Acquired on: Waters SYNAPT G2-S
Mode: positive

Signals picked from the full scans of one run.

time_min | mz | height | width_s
0.12 | 614.475 | 2.8e2 | 4
0.14 | 538.147 | 5.9e2 | 10
0.16 | 416.028 | 3.8e2 | 23
0.16 | 363.364 | 3.4e2 | 10
0.16 | 210.991 | 2.7e2 | 5
0.16 | 531.522 | 2.7e2 | 19
0.16 | 547.349 | 2.6e2 | 7
0.17 | 522.589 | 5.7e2 | 23
0.19 | 837.227 | 4.4e2 | 16
0.19 | 422.459 | 2.7e2 | 12
0.19 | 284.989 | 2.6e2 | 10
0.21 | 430.433 | 2.6e2 | 29
0.23 | 282.048 | 3.5e2 | 40
0.23 | 615.445 | 2.4e2 | 8
0.24 | 621.385 | 2.3e2 | 17
0.26 | 226.105 | 3.2e2 | 8
0.28 | 637.460 | 2.8e2 | 16
0.28 | 332.914 | 2.5e2 | 10
0.31 | 489.046 | 2.5e2 | 39
0.31 | 751.219 | 2.3e2 | 11
0.32 | 502.490 | 4.2e2 | 17
0.32 | 247.035 | 2.9e2 | 7
0.34 | 282.089 | 2.4e2 | 19
0.36 | 460.466 | 5.4e2 | 18
0.37 | 703.491 | 2.8e2 | 9
0.37 | 417.030 | 2.6e2 | 20
0.39 | 614.165 | 4.8e2 | 17
0.39 | 261.126 | 3.6e2 | 9
0.41 | 368.420 | 3.7e2 | 14
0.41 | 389.090 | 2.9e2 | 14
0.41 | 288.083 | 2.8e2 | 10
0.41 | 209.008 | 2.4e2 | 8
0.41 | 429.233 | 2.2e2 | 21
0.43 | 802.224 | 4.1e2 | 10
0.43 | 332.984 | 2.5e2 | 11
0.44 | 803.239 | 3.2e2 | 9
0.44 | 275.102 | 2.8e2 | 12
0.44 | 214.251 | 2.8e2 | 4
0.44 | 386.118 | 2.4e2 | 10
0.46 | 836.235 | 5.6e2 | 6
0.46 | 350.103 | 3.8e2 | 15
0.46 | 284.992 | 2.9e2 | 15
0.46 | 504.100 | 2.4e2 | 32
0.48 | 838.223 | 2.5e2 | 6
0.49 | 783.136 | 5.1e2 | 18
0.49 | 266.995 | 3.1e2 | 23
0.51 | 269.019 | 3.0e2 | 13
0.51 | 726.216 | 2.2e2 | 20
0.53 | 552.627 | 3.4e2 | 10
0.53 | 402.096 | 3.0e2 | 17
0.55 | 528.508 | 4.6e2 | 14
0.55 | 312.150 | 3.9e2 | 8
0.55 | 350.106 | 3.3e2 | 14
0.55 | 453.203 | 2.3e2 | 30
0.55 | 659.971 | 2.2e2 | 12
0.57 | 346.341 | 4.1e2 | 10
0.57 | 360.326 | 2.6e2 | 28
0.57 | 763.218 | 2.4e2 | 14
0.59 | 333.093 | 5.7e2 | 9
0.59 | 500.474 | 4.8e2 | 6
0.59 | 418.239 | 4.1e2 | 15
0.59 | 373.180 | 3.6e2 | 14
0.59 | 519.129 | 2.8e2 | 12
0.59 | 423.157 | 2.5e2 | 20
0.59 | 503.324 | 2.4e2 | 18
0.61 | 210.990 | 3.1e2 | 31
0.63 | 387.128 | 3.8e2 | 5
0.63 | 522.589 | 3.7e2 | 5
0.63 | 180.100 | 2.9e2 | 8
0.64 | 373.117 | 4.3e2 | 10
0.64 | 307.126 | 3.4e2 | 4
0.64 | 389.088 | 3.2e2 | 4
0.64 | 368.418 | 3.1e2 | 14
0.64 | 403.102 | 2.8e2 | 23
0.64 | 207.030 | 2.7e2 | 16
0.64 | 547.350 | 2.5e2 | 19
0.64 | 722.500 | 2.4e2 | 7
0.66 | 375.210 | 3.0e2 | 24
0.66 | 539.157 | 3.0e2 | 17
0.66 | 445.285 | 2.9e2 | 15
0.68 | 335.335 | 4.8e2 | 13
0.68 | 474.460 | 4.6e2 | 20
0.68 | 512.409 | 3.5e2 | 9
0.68 | 707.132 | 2.8e2 | 9
0.68 | 326.963 | 2.8e2 | 9
0.68 | 363.303 | 2.7e2 | 30
0.68 | 600.457 | 2.3e2 | 14
0.68 | 577.362 | 2.2e2 | 23
0.69 | 429.082 | 5.3e2 | 10
0.69 | 837.219 | 4.5e2 | 25
0.69 | 637.456 | 3.4e2 | 7
0.69 | 242.280 | 3.3e2 | 33
0.69 | 659.466 | 3.1e2 | 8
0.69 | 615.444 | 3.0e2 | 22
0.69 | 703.494 | 2.6e2 | 13
0.69 | 526.424 | 2.4e2 | 19
0.71 | 214.249 | 4.3e2 | 13
0.71 | 306.303 | 3.8e2 | 17
0.71 | 280.092 | 2.7e2 | 5
0.71 | 195.183 | 2.6e2 | 10
0.71 | 148.085 | 2.5e2 | 24
0.71 | 571.417 | 2.4e2 | 6
0.73 | 440.168 | 5.5e2 | 6
0.73 | 418.236 | 4.5e2 | 24
0.73 | 286.304 | 2.4e2 | 4
0.76 | 148.995 | 5.4e2 | 7
0.76 | 164.969 | 4.5e2 | 7
0.76 | 284.992 | 4.0e2 | 10
0.76 | 133.022 | 4.0e2 | 9
0.76 | 304.057 | 3.6e2 | 18
0.76 | 836.210 | 3.3e2 | 7
0.76 | 420.233 | 2.4e2 | 18
0.76 | 172.092 | 2.2e2 | 17
0.78 | 130.157 | 5.9e2 | 5
0.78 | 199.178 | 5.0e2 | 15
0.78 | 315.082 | 4.8e2 | 7
0.78 | 233.076 | 4.7e2 | 12
0.78 | 289.068 | 4.6e2 | 5
0.78 | 386.119 | 4.3e2 | 16
0.78 | 346.126 | 4.1e2 | 9
0.78 | 213.109 | 4.0e2 | 8
0.78 | 173.076 | 3.4e2 | 7
0.78 | 188.172 | 3.3e2 | 11
0.78 | 407.182 | 3.3e2 | 12
0.78 | 356.275 | 3.0e2 | 12
0.78 | 473.128 | 2.5e2 | 8
0.78 | 208.094 | 2.4e2 | 25
0.80 | 165.111 | 5.6e2 | 6
0.80 | 139.121 | 4.2e2 | 12
0.80 | 309.212 | 3.8e2 | 7
0.80 | 360.955 | 3.5e2 | 15
0.80 | 288.083 | 3.0e2 | 12
0.80 | 344.977 | 2.7e2 | 15
0.80 | 178.132 | 2.6e2 | 8
0.80 | 234.179 | 2.6e2 | 8
0.80 | 324.179 | 2.6e2 | 11
0.81 | 170.126 | 4.6e2 | 14
0.81 | 310.163 | 4.6e2 | 7
0.81 | 352.210 | 4.0e2 | 8
0.81 | 613.378 | 3.2e2 | 13
0.81 | 180.975 | 3.1e2 | 7
0.81 | 157.131 | 2.7e2 | 6
0.81 | 275.101 | 2.7e2 | 10
0.81 | 294.924 | 2.4e2 | 16
0.81 | 376.927 | 2.4e2 | 13
0.84 | 262.978 | 4.6e2 | 16
0.84 | 344.980 | 3.1e2 | 10
0.84 | 136.938 | 2.9e2 | 14
0.84 | 271.163 | 2.4e2 | 15
0.86 | 129.100 | 2.9e2 | 13
0.86 | 297.142 | 2.3e2 | 26
0.88 | 104.991 | 4.1e2 | 15
0.89 | 361.362 | 2.3e2 | 12
0.91 | 782.125 | 2.6e2 | 8
0.91 | 280.094 | 2.6e2 | 10
0.96 | 836.240 | 2.5e2 | 9
0.96 | 445.284 | 2.3e2 | 10
0.98 | 375.209 | 3.1e2 | 22
0.98 | 209.199 | 2.3e2 | 9
1.00 | 393.243 | 3.0e2 | 15
1.00 | 282.049 | 2.7e2 | 4
1.00 | 391.202 | 2.3e2 | 16
1.01 | 281.083 | 5.7e2 | 10
1.01 | 706.113 | 5.7e2 | 9
1.01 | 356.068 | 3.6e2 | 9
1.03 | 783.138 | 4.9e2 | 10
1.03 | 547.349 | 2.4e2 | 13
1.05 | 144.100 | 4.6e2 | 17
1.05 | 343.010 | 3.8e2 | 6
1.07 | 429.082 | 4.5e2 | 9
1.07 | 631.103 | 3.8e2 | 12
1.07 | 489.311 | 2.3e2 | 35
1.08 | 217.100 | 3.5e2 | 12
1.08 | 357.062 | 3.2e2 | 11
1.08 | 681.480 | 2.6e2 | 14
1.11 | 503.098 | 4.8e2 | 10
1.11 | 144.925 | 3.6e2 | 13
1.11 | 150.110 | 3.6e2 | 29
1.11 | 632.101 | 2.7e2 | 18
1.11 | 261.126 | 2.6e2 | 16
1.11 | 280.091 | 2.4e2 | 18
1.11 | 637.458 | 2.3e2 | 18
1.13 | 803.236 | 5.1e2 | 13
1.13 | 785.215 | 3.5e2 | 21
1.13 | 615.948 | 2.7e2 | 12
1.13 | 403.105 | 2.2e2 | 12
1.15 | 571.591 | 4.8e2 | 31
1.15 | 258.277 | 4.6e2 | 13
1.15 | 726.217 | 3.0e2 | 11
1.15 | 294.169 | 2.8e2 | 4
1.15 | 286.306 | 2.3e2 | 13
1.16 | 401.214 | 5.0e2 | 12
1.16 | 266.995 | 4.6e2 | 9
1.16 | 502.485 | 3.3e2 | 20
1.18 | 394.433 | 5.8e2 | 13
1.18 | 326.963 | 2.9e2 | 11
1.18 | 786.216 | 2.8e2 | 13
1.18 | 154.084 | 2.6e2 | 62
1.18 | 725.217 | 2.5e2 | 20
1.20 | 531.525 | 5.7e2 | 9
